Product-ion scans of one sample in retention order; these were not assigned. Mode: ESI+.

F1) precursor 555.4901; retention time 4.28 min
253.928;7%
350.898;7%
379.121;22%
390.053;8%
405.210;18%
423.159;35%
448.304;8%
449.246;20%
465.210;8%
467.097;32%
467.274;7%
491.263;11%
493.138;8%
511.211;100%
512.146;14%
512.372;9%
535.119;7%
536.226;47%

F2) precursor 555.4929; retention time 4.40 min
198.927;18%
273.147;18%
361.178;28%
379.166;19%
381.115;21%
405.230;19%
426.053;41%
446.467;20%
449.150;33%
467.302;40%
483.741;36%
494.241;18%
511.207;100%
512.168;27%
523.304;28%
535.897;22%
536.243;25%
536.868;33%

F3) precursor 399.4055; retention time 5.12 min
133.161;85%
177.061;48%
214.078;52%
236.070;100%
239.142;32%
258.058;35%
283.113;30%
290.120;76%
327.192;69%
339.180;29%
339.982;29%
355.208;29%
362.249;59%
371.165;56%
377.069;56%
380.042;39%
389.172;39%
389.663;27%

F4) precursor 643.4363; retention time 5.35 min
418.159;25%
441.272;17%
449.121;15%
493.156;17%
509.116;20%
511.164;22%
552.052;14%
555.198;26%
571.109;21%
578.913;23%
581.167;48%
599.204;100%
599.381;15%
600.236;31%
624.182;87%
624.338;15%
625.237;19%
626.281;20%

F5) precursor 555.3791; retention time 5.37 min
215.209;46%
247.052;35%
312.114;24%
331.080;41%
383.138;29%
405.088;25%
466.012;33%
467.162;31%
508.867;28%
511.188;100%
512.147;33%
514.928;26%
520.234;30%
536.027;32%
537.150;47%
538.106;41%
539.139;28%
544.555;29%

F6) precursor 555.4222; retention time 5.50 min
252.997;38%
259.047;100%
361.142;29%
423.187;48%
426.274;28%
440.981;36%
449.199;28%
468.301;36%
491.232;43%
492.951;37%
507.780;39%
509.198;32%
511.151;71%
511.961;28%
519.059;56%
536.074;89%
537.116;90%
539.005;36%

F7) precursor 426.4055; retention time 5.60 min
149.135;5%
163.171;6%
205.165;7%
219.187;7%
229.099;12%
247.139;22%
258.122;12%
271.141;7%
276.136;15%
300.171;100%
301.163;29%
318.198;74%
319.175;24%
372.201;9%
390.203;46%
391.144;12%
408.210;63%
409.214;13%

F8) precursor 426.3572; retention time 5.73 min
151.108;7%
163.087;7%
219.170;7%
229.118;18%
247.119;17%
258.122;14%
271.172;9%
276.133;13%
300.145;91%
301.138;18%
318.168;100%
319.186;24%
372.169;9%
390.187;58%
391.226;10%
407.188;9%
408.210;83%
409.182;29%

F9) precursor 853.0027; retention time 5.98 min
398.324;20%
399.235;4%
706.393;100%
707.403;51%
708.444;11%

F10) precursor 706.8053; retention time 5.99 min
380.272;4%
398.331;34%
399.323;11%
560.335;100%
561.306;33%
562.332;5%

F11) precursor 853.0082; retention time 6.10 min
398.318;20%
399.346;5%
706.399;100%
707.396;55%
708.414;10%

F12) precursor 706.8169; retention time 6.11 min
380.263;7%
383.151;5%
398.296;35%
399.341;9%
526.968;4%
560.341;100%
561.362;37%
562.410;7%
644.032;4%
651.020;4%

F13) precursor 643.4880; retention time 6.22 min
331.159;43%
332.110;18%
333.149;100%
334.158;29%
464.017;17%
467.145;9%
488.128;6%
507.995;6%
531.969;8%
553.929;7%
555.230;7%
579.895;9%
599.208;22%
623.944;12%
624.226;6%
625.125;8%
625.390;8%
626.085;15%

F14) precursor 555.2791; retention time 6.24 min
261.070;43%
299.959;16%
316.812;20%
317.125;100%
337.137;18%
375.058;28%
377.039;17%
405.090;21%
410.031;19%
414.932;22%
467.207;29%
493.214;17%
494.109;20%
511.206;61%
512.236;19%
536.237;25%
537.191;39%
544.930;25%

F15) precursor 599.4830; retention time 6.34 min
303.124;100%
319.074;44%
320.139;16%
331.117;31%
331.302;19%
449.242;18%
493.248;15%
535.103;19%
536.920;17%
538.040;19%
555.248;84%
573.365;19%
580.113;38%
580.281;18%
580.984;16%
581.276;41%
582.191;24%
583.264;55%

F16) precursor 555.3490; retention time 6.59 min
361.100;33%
386.027;21%
422.237;30%
425.231;30%
449.084;28%
491.992;22%
493.240;42%
507.742;44%
508.949;22%
511.143;100%
511.337;26%
529.783;23%
536.017;26%
536.292;29%
537.188;80%
538.191;22%
544.404;22%
545.805;31%

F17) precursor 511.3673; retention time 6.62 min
342.967;59%
349.107;27%
365.092;51%
383.100;44%
392.955;28%
399.084;27%
423.235;27%
447.126;26%
449.027;37%
467.255;52%
475.196;37%
488.923;39%
491.200;56%
492.275;64%
493.119;100%
493.915;31%
494.208;55%
495.176;56%

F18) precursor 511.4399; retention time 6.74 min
244.163;18%
260.152;27%
342.160;21%
349.117;19%
367.088;25%
434.122;19%
447.097;21%
450.167;25%
456.110;20%
465.196;20%
466.148;17%
467.229;73%
474.135;24%
491.098;17%
492.069;52%
493.121;100%
494.096;63%
495.174;50%

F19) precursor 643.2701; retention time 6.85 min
323.090;36%
331.119;51%
332.137;28%
333.153;100%
363.151;25%
417.161;25%
468.278;23%
478.772;26%
493.178;24%
511.208;25%
537.166;32%
555.193;33%
580.073;25%
581.187;33%
599.185;83%
623.149;37%
624.233;76%
625.328;39%

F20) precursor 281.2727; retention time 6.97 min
109.088;6%
135.087;5%
173.065;10%
189.093;15%
203.149;4%
217.156;8%
227.139;9%
245.136;100%
246.137;12%
263.094;8%

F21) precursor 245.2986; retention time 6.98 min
121.099;50%
135.180;18%
145.100;24%
149.069;28%
157.036;31%
159.087;23%
161.020;21%
173.047;40%
175.106;26%
185.120;30%
187.240;22%
189.108;100%
198.020;18%
203.037;38%
214.996;25%
217.099;54%
226.932;29%
227.145;56%

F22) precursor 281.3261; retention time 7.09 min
109.106;4%
173.089;9%
187.104;5%
189.092;12%
227.114;10%
245.114;100%
246.108;14%
263.082;6%

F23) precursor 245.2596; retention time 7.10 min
109.075;33%
121.129;9%
137.151;11%
145.055;13%
147.012;22%
149.074;19%
159.176;14%
161.075;11%
171.102;17%
173.083;61%
175.078;14%
185.106;24%
187.094;21%
189.114;100%
198.066;10%
203.059;13%
217.084;41%
227.101;63%

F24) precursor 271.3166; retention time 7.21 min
107.022;59%
125.116;37%
139.053;19%
170.053;20%
181.084;25%
183.042;24%
195.179;28%
197.011;32%
198.991;52%
213.022;28%
227.042;60%
229.053;20%
235.030;20%
241.272;42%
243.084;29%
244.021;24%
250.918;100%
253.072;57%

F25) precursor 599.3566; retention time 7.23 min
303.130;64%
482.134;19%
493.319;26%
510.841;17%
537.069;19%
541.895;16%
554.120;21%
555.275;100%
556.294;17%
563.192;20%
565.133;19%
579.845;16%
580.292;25%
581.161;59%
581.313;18%
581.943;19%
582.180;17%
589.001;24%

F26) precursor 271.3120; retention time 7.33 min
131.022;14%
155.068;11%
171.084;22%
180.965;12%
187.022;9%
193.068;14%
211.035;34%
213.022;11%
215.066;18%
217.103;39%
227.959;10%
228.971;23%
233.145;18%
243.175;20%
251.193;100%
251.992;12%
253.052;41%
254.120;11%

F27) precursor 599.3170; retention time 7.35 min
301.101;100%
303.046;38%
322.255;53%
364.228;35%
371.180;44%
400.160;32%
449.229;40%
467.155;31%
493.225;44%
511.162;30%
512.271;47%
523.616;32%
555.186;97%
556.091;49%
579.217;44%
580.084;74%
581.153;87%
581.963;39%

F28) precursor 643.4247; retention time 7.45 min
301.067;44%
332.059;27%
335.148;28%
347.119;27%
461.680;26%
493.244;34%
537.199;61%
555.193;50%
556.173;30%
565.522;29%
599.257;78%
600.201;41%
607.289;54%
608.085;28%
624.207;100%
624.377;28%
624.887;31%
625.155;100%

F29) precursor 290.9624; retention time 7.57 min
109.099;17%
149.135;5%
161.055;5%
175.104;9%
177.066;32%
179.001;15%
193.071;6%
200.997;7%
203.021;13%
217.062;8%
221.043;100%
229.131;5%
231.107;7%
239.058;24%
245.153;30%
247.122;27%
249.075;26%
273.085;95%

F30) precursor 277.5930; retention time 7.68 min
107.105;13%
121.105;33%
133.080;16%
135.113;38%
147.091;18%
149.095;56%
159.062;19%
161.145;33%
163.131;39%
175.148;24%
177.076;32%
185.088;13%
193.072;13%
195.081;23%
207.167;18%
231.156;18%
241.141;43%
259.173;100%

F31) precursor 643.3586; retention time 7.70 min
255.115;4%
328.125;7%
330.099;10%
332.191;6%
333.135;58%
334.125;8%
335.145;6%
346.094;10%
348.091;100%
349.092;37%
350.049;20%
538.240;6%
558.086;5%
571.232;5%
609.241;5%
624.224;9%
625.160;18%
627.308;7%

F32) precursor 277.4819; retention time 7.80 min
119.114;10%
121.121;25%
135.124;18%
149.091;33%
161.140;25%
163.136;19%
171.128;13%
175.104;13%
177.057;100%
178.047;14%
207.096;14%
217.113;15%
221.092;14%
231.121;16%
235.098;21%
241.112;30%
259.168;64%
260.179;13%

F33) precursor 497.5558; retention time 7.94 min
301.098;100%
302.054;10%
310.110;6%
350.108;7%
355.124;6%
407.105;6%
416.129;7%
435.099;8%
454.691;6%
455.132;8%
461.105;12%
463.178;11%
467.229;7%
473.543;6%
478.112;8%
479.138;46%
480.114;11%
481.183;32%

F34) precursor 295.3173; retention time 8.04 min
143.085;6%
149.035;4%
163.071;5%
171.125;4%
173.053;5%
179.168;7%
181.143;6%
189.073;10%
227.116;6%
231.183;5%
241.205;8%
245.107;75%
246.156;8%
249.185;5%
259.156;23%
277.169;100%
278.286;9%

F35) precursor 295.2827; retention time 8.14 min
205.170;6%
223.018;7%
235.056;20%
245.114;8%
259.150;4%
275.131;12%
277.073;100%
278.103;12%

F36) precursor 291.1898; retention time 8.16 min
109.121;7%
113.101;15%
149.085;7%
177.102;100%
178.053;6%
179.083;9%
193.074;6%
203.064;8%
221.033;54%
239.022;11%
245.119;11%
247.152;17%
249.114;14%
261.136;54%
262.177;9%
271.100;55%
272.091;10%
273.110;45%

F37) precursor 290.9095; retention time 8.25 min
109.122;7%
113.085;10%
121.078;6%
175.062;5%
177.081;100%
178.058;8%
179.064;14%
203.032;11%
221.048;38%
239.055;8%
245.157;13%
247.168;15%
249.083;13%
261.141;51%
262.152;9%
271.102;58%
272.092;10%
273.103;44%

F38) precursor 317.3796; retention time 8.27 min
165.053;8%
185.065;11%
226.924;18%
235.999;41%
241.007;10%
252.102;11%
257.037;12%
259.060;11%
261.022;8%
266.969;51%
273.089;66%
279.251;27%
280.147;9%
285.094;100%
298.085;16%
299.104;42%
300.141;7%
300.935;9%

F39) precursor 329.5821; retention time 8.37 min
243.205;8%
283.190;5%
285.124;100%
286.083;13%
295.241;5%
310.154;6%
311.091;23%
313.162;5%
316.985;5%

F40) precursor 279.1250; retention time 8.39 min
109.132;23%
135.132;36%
149.090;39%
171.106;26%
177.080;37%
181.043;38%
202.963;23%
205.014;49%
206.026;25%
208.089;30%
217.137;25%
222.996;37%
231.131;26%
235.074;35%
241.214;24%
259.158;100%
261.132;55%
264.043;36%

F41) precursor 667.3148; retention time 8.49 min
335.108;15%
385.990;7%
387.022;11%
408.775;7%
596.248;6%
613.245;24%
614.302;6%
629.338;19%
630.258;8%
631.390;100%
632.355;47%
633.286;4%
647.343;43%
648.323;20%
649.373;85%
650.351;25%

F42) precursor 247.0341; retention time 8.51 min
109.126;9%
131.120;7%
133.146;16%
135.072;18%
149.071;32%
151.112;27%
173.101;18%
177.089;55%
187.125;15%
189.098;19%
191.070;9%
195.059;34%
201.117;12%
203.027;7%
205.055;25%
219.150;100%
227.102;13%
229.095;32%

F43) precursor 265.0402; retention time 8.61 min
135.106;5%
149.117;5%
165.133;11%
177.087;10%
193.102;11%
203.073;4%
219.165;6%
245.127;100%
246.084;17%
247.136;46%

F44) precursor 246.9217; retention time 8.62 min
177.076;13%
189.090;5%
203.051;100%
204.051;14%
217.120;14%
221.039;37%
222.022;5%
227.089;5%

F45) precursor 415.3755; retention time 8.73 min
119.103;100%
120.058;5%
127.004;8%
133.076;25%
258.967;6%
277.075;11%
278.036;5%
279.054;9%
295.058;30%
397.127;16%

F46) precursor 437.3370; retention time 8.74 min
126.074;11%
183.116;5%
247.023;5%
273.091;7%
303.063;100%
304.092;10%
305.046;5%
313.128;19%
334.085;7%
351.133;6%
364.115;8%
377.129;7%
392.109;34%
393.157;8%
395.057;14%
418.118;6%
419.139;9%
421.142;7%

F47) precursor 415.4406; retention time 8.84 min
119.052;100%
120.061;10%
126.994;6%
133.020;16%
144.984;5%
246.993;9%
277.038;14%
279.092;6%
295.055;37%
369.158;4%
371.243;5%
397.163;22%
398.235;5%
399.205;5%

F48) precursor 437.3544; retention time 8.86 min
290.195;10%
303.054;74%
304.100;15%
349.097;10%
354.058;12%
367.125;10%
373.992;10%
390.025;55%
391.069;10%
392.092;27%
393.142;15%
395.150;30%
402.076;9%
417.205;12%
418.243;22%
419.167;100%
420.231;23%
421.297;23%

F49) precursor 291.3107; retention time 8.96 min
109.114;14%
121.053;8%
123.126;7%
175.009;16%
177.113;43%
179.034;14%
193.057;10%
203.018;10%
221.055;98%
222.065;9%
229.005;10%
239.014;25%
239.178;14%
245.116;21%
247.079;28%
249.052;22%
273.115;100%
274.167;14%

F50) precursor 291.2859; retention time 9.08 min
109.101;10%
177.034;23%
179.121;8%
183.045;7%
187.137;7%
189.080;6%
193.019;7%
203.059;9%
221.052;100%
231.127;9%
239.019;12%
245.074;15%
247.149;24%
249.060;18%
271.035;7%
272.249;7%
273.120;96%
274.071;6%

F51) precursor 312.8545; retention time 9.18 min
123.116;19%
133.148;14%
137.095;15%
161.100;6%
179.088;85%
180.047;6%
197.100;44%
293.131;100%
294.125;17%

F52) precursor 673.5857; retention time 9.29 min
205.001;10%
269.131;5%
313.158;18%
403.230;4%
421.248;14%
422.246;5%
437.185;4%
447.209;14%
448.219;5%
465.222;11%
477.171;78%
478.150;15%
491.191;9%
629.265;100%
630.255;36%
631.292;5%
655.249;50%
656.283;17%

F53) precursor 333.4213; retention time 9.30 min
107.954;7%
147.116;5%
151.159;6%
155.042;38%
165.129;5%
175.060;13%
177.112;12%
178.022;9%
197.085;7%
201.086;8%
219.055;100%
247.250;11%
279.134;5%
292.053;9%
304.145;12%
314.154;15%
315.117;39%
316.098;5%

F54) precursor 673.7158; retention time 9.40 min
205.012;12%
313.148;16%
421.285;24%
422.288;6%
447.255;10%
448.218;5%
465.236;13%
477.174;58%
478.189;13%
511.192;6%
629.286;100%
630.248;35%
631.293;6%
640.173;9%
641.150;5%
654.289;5%
655.281;39%
656.269;18%

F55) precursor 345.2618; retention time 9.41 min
259.075;15%
264.078;14%
269.153;6%
295.141;9%
301.181;28%
302.184;5%
313.120;100%
314.105;16%
327.103;12%

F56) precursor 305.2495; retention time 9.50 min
127.095;62%
135.023;5%
149.080;5%
177.081;21%
203.104;9%
205.065;65%
206.022;10%
221.048;6%
223.043;34%
235.041;100%
236.070;6%
245.149;5%
273.128;19%
287.125;6%

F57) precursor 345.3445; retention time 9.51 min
190.923;7%
198.969;4%
227.082;4%
232.008;8%
259.092;14%
263.980;15%
265.038;6%
269.101;8%
295.025;8%
301.154;37%
313.098;100%
314.079;18%
317.084;5%
326.968;7%

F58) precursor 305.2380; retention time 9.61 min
127.084;81%
135.055;7%
177.047;26%
203.079;9%
205.037;100%
218.963;4%
223.022;76%
223.985;6%
235.056;29%
245.176;11%
255.044;6%
273.137;30%
274.162;4%
277.146;16%
285.235;6%
287.067;10%

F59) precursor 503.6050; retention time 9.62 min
291.121;19%
292.083;25%
349.175;77%
350.191;17%
351.163;73%
403.228;73%
404.173;33%
456.169;52%
457.163;19%
458.265;15%
461.090;17%
466.180;29%
483.871;24%
484.184;100%
484.737;19%
485.135;46%
485.289;15%
487.182;48%

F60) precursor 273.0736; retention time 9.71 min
109.090;40%
149.108;15%
151.065;10%
171.060;11%
175.043;14%
177.085;93%
183.104;11%
185.082;15%
189.095;16%
191.084;12%
203.030;81%
213.051;28%
219.069;15%
221.015;43%
227.041;24%
231.128;100%
245.111;54%
255.090;61%

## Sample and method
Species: Fungi
Acquired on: amaZon X
Preparation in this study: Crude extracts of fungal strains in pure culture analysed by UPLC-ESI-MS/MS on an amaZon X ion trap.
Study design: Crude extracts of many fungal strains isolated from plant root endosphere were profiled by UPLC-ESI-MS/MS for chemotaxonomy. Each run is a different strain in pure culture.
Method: UPLC-ESI-MS/MS, amaZon X
Setting: root endosphere isolate
Material: crude extract of pure fungal culture
Dataset: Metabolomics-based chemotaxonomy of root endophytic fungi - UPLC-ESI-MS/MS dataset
